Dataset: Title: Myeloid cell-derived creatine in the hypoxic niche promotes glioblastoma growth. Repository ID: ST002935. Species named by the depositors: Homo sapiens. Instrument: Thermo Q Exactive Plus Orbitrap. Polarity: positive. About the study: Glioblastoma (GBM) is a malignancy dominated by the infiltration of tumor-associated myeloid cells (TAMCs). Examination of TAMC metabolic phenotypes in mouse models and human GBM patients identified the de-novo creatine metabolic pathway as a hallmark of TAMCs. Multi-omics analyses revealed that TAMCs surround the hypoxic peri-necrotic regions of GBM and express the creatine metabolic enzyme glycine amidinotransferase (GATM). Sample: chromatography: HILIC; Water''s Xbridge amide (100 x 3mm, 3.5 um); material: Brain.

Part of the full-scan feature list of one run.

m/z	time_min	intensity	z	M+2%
74.0964	8.29	1.1e6	-	-
88.0756	8.29	5.0e5	-	-
148.0604	8.29	4.6e5	-	-
290.1706	8.29	3.9e5	-	-
104.0961	8.33	6.8e5	-	-
104.0943	8.39	1.6e6	-	-
104.1004	8.39	1.3e6	-	-
104.1188	8.39	1.2e6	-	-
104.1206	8.39	7.7e5	-	-
118.0998	8.39	6.1e5	-	-
104.0772	8.39	3.5e5	-	-
104.1147	8.45	1.7e6	-	-
104.1013	8.45	1.7e6	-	-
118.0960	8.45	1.1e6	-	-
184.0882	8.45	9.0e5	-	-
237.0867	8.49	7.3e5	-	-
148.0967	8.49	5.2e5	-	-
60.0810	8.49	4.6e5	-	-
96.0807	8.49	4.5e5	-	-
118.0930	8.52	1.9e6	-	-
682.1371	8.52	1.4e6	-	-
172.1330	8.52	1.3e6	-	-
371.1476	8.52	8.9e5	-	-
564.4247	8.52	6.9e5	-	-
175.1076	8.52	5.0e5	-	-
743.1580	8.55	2.0e6	-	-
178.1073	8.55	2.0e6	-	-
368.1147	8.55	1.2e6	-	-
202.0934	8.55	9.9e5	-	-
129.0210	8.55	7.4e5	-	-
138.0549	8.55	6.2e5	-	-
244.0982	8.55	5.3e5	-	-
215.1388	8.58	1.4e6	-	-
186.0872	8.58	1.1e6	-	-
186.1487	8.58	9.4e5	-	-
111.0917	8.61	1.1e6	-	-
132.1070	8.61	1.0e6	-	-
226.2037	8.61	1.0e6	-	-
165.9744	8.61	6.9e5	-	-
164.0917	8.65	1.7e6	-	-
126.0293	8.65	1.7e6	-	-
201.1232	8.65	1.7e6	-	-
161.1283	8.65	1.0e6	-	-
204.1321	8.65	8.9e5	-	-
273.0183	8.65	7.9e5	-	-
664.0342	8.65	7.6e5	-	-
183.1127	8.65	7.1e5	-	-
185.0589	8.65	6.4e5	-	-
275.0729	8.65	6.1e5	-	-
125.1073	8.65	6.1e5	-	-
144.0479	8.65	5.8e5	-	-
294.1544	8.65	5.6e5	-	-
359.2647	8.65	4.5e5	-	-
74.0964	8.65	4.2e5	-	-
643.1052	8.68	1.0e6	-	-
126.0133	8.68	9.7e5	-	-
291.1007	8.68	7.1e5	-	-
115.0696	8.68	5.0e5	-	-
215.0694	8.68	4.6e5	-	-
80.9635	8.68	4.4e5	-	-
126.0397	8.68	4.2e5	-	-
127.0189	8.71	2.5e6	-	-
414.0069	8.71	2.4e6	-	-
751.0913	8.71	1.5e6	-	-
260.1491	8.71	9.7e5	-	-
160.0968	8.71	8.0e5	-	-
395.0731	8.71	7.0e5	-	-
773.0741	8.71	6.7e5	-	-
246.1446	8.71	6.4e5	-	-
876.1064	8.71	5.8e5	-	-
416.0029	8.71	5.4e5	-	-
741.1422	8.74	1.8e6	-	-
398.0325	8.74	1.3e6	-	-
383.0781	8.74	1.1e6	-	-
373.2074	8.74	9.6e5	-	-
523.0472	8.74	8.6e5	-	-
866.1555	8.74	8.3e5	-	-
188.0705	8.74	7.5e5	-	-
218.1134	8.74	7.0e5	-	-
288.9919	8.74	6.3e5	-	-
185.1284	8.74	5.4e5	-	-
117.0769	8.78	1.6e6	-	-
165.9761	8.78	9.8e5	-	-
116.0526	8.78	5.0e5	-	-
481.1625	8.81	1.3e6	-	-
366.0993	8.81	1.0e6	-	-
116.0801	8.81	1.0e6	-	-
562.4086	8.81	9.7e5	-	-
158.0812	8.81	9.3e5	-	-
116.0835	8.81	8.7e5	-	-
239.1057	8.81	8.4e5	-	-
120.1019	8.81	7.5e5	-	-
189.0303	8.81	7.2e5	-	-
115.9383	8.81	6.0e5	-	-
116.0580	8.81	5.9e5	-	-
432.2377	8.81	2.6e5	-	-
132.0656	8.84	2.5e6	-	-
142.0862	8.84	1.4e6	-	-
404.0553	8.84	1.3e6	-	-
388.0812	8.84	9.1e5	-	-
423.2596	8.84	8.1e5	-	-
513.0957	8.84	7.0e5	-	-
129.1022	8.84	3.6e5	-	-
383.2032	8.87	2.0e6	-	-
116.0788	8.87	1.8e6	-	-
185.9596	8.87	1.3e6	-	-
303.1658	8.87	1.2e6	-	-
201.9336	8.87	1.1e6	-	-
186.1124	8.87	9.7e5	-	-
191.9822	8.87	8.1e5	-	-
229.1184	8.87	6.2e5	-	-
192.5758	8.87	6.0e5	-	-
169.9859	8.87	4.9e5	-	-
116.0634	8.90	2.2e6	-	-
176.0084	8.90	1.5e6	-	-
175.1077	8.90	1.4e6	-	-
132.0965	8.90	9.5e5	-	-
369.1320	8.90	8.5e5	-	-
116.0856	8.90	7.3e5	-	-
116.0556	8.90	7.1e5	-	-
160.0343	8.90	6.8e5	-	-
184.0716	8.90	6.7e5	-	-
175.1189	8.90	5.5e5	-	-
60.0446	8.90	5.1e5	-	-
224.1856	8.90	4.9e5	-	-
239.0873	8.90	4.7e5	-	-
270.0847	8.90	4.7e5	-	-
241.0494	8.90	4.3e5	-	-
116.2036	8.90	4.2e5	-	-
146.1651	8.90	4.0e5	-	-
228.2324	8.90	3.0e5	-	-
187.1263	8.90	2.9e5	-	-
199.1077	8.94	1.5e6	-	-
280.0460	8.94	1.1e6	-	-
275.0906	8.94	1.0e6	-	-
232.1289	8.94	1.0e6	-	-
174.0873	8.94	7.7e5	-	-
341.1215	8.94	5.1e5	-	-
360.2122	8.94	4.4e5	-	-
270.1446	8.94	3.8e5	-	-
156.0767	8.94	3.7e5	-	-
188.1281	8.94	3.1e5	-	-
118.0767	8.97	2.1e6	-	-
156.0654	8.97	7.0e5	-	-
272.1602	8.97	5.7e5	-	-
457.3017	8.97	4.7e5	-	-
293.1006	8.97	4.5e5	-	-
81.9878	8.97	4.1e5	-	-
417.1970	8.97	4.0e5	-	-
218.1386	8.97	4.0e5	-	-
206.0775	8.97	3.9e5	-	-
216.0978	8.97	2.2e5	-	-
360.1874	8.97	2.1e5	-	-
105.0423	9.00	1.9e6	-	-
181.0283	9.00	1.6e6	-	-
440.2248	9.00	1.1e6	-	-
221.1132	9.00	1.0e6	-	-
292.0249	9.00	1.0e6	-	-
159.0763	9.00	7.0e5	-	-
276.0510	9.00	5.9e5	-	-
164.0739	9.00	5.7e5	-	-
148.0967	9.00	5.6e5	-	-
136.9401	9.00	5.4e5	-	-
232.1653	9.00	4.6e5	-	-
190.1185	9.00	4.3e5	-	-
120.9661	9.00	3.7e5	-	-
224.1127	9.00	3.6e5	-	-
416.1882	9.00	2.6e5	-	-
220.1283	9.00	2.5e5	-	-
373.2552	9.00	2.5e5	-	-
134.1086	9.00	2.4e5	-	-
174.1318	9.00	2.4e5	-	-
191.1026	9.03	9.8e5	-	-
132.1082	9.03	6.1e5	-	-
278.1055	9.03	4.4e5	-	-
79.0290	9.03	4.1e5	-	-
340.1610	9.03	4.0e5	-	-
181.0971	9.03	3.9e5	-	-
186.1489	9.03	3.1e5	-	-
248.1237	9.03	2.2e5	-	-
104.9923	9.03	2.0e5	-	-
215.1024	9.03	1.9e5	-	-
82.0481	9.03	1.8e5	-	-
104.1105	9.07	1.1e6	-	-
118.1225	9.07	1.0e6	-	-
291.1548	9.07	3.6e5	-	-
172.0716	9.07	3.4e5	-	-
67.0418	9.07	3.2e5	-	-
514.2866	9.07	3.2e5	-	-
123.0439	9.07	1.9e5	-	-
254.1499	9.07	1.7e5	-	-
184.1332	9.07	1.3e5	-	-
310.1507	9.10	9.0e5	-	-
155.0814	9.10	5.7e5	-	-
139.0866	9.10	3.2e5	-	-
153.1021	9.10	3.1e5	-	-
381.1180	9.10	2.8e5	-	-
122.0811	9.13	1.8e6	-	-
267.0588	9.13	1.1e6	-	-
205.1183	9.13	9.6e5	-	-
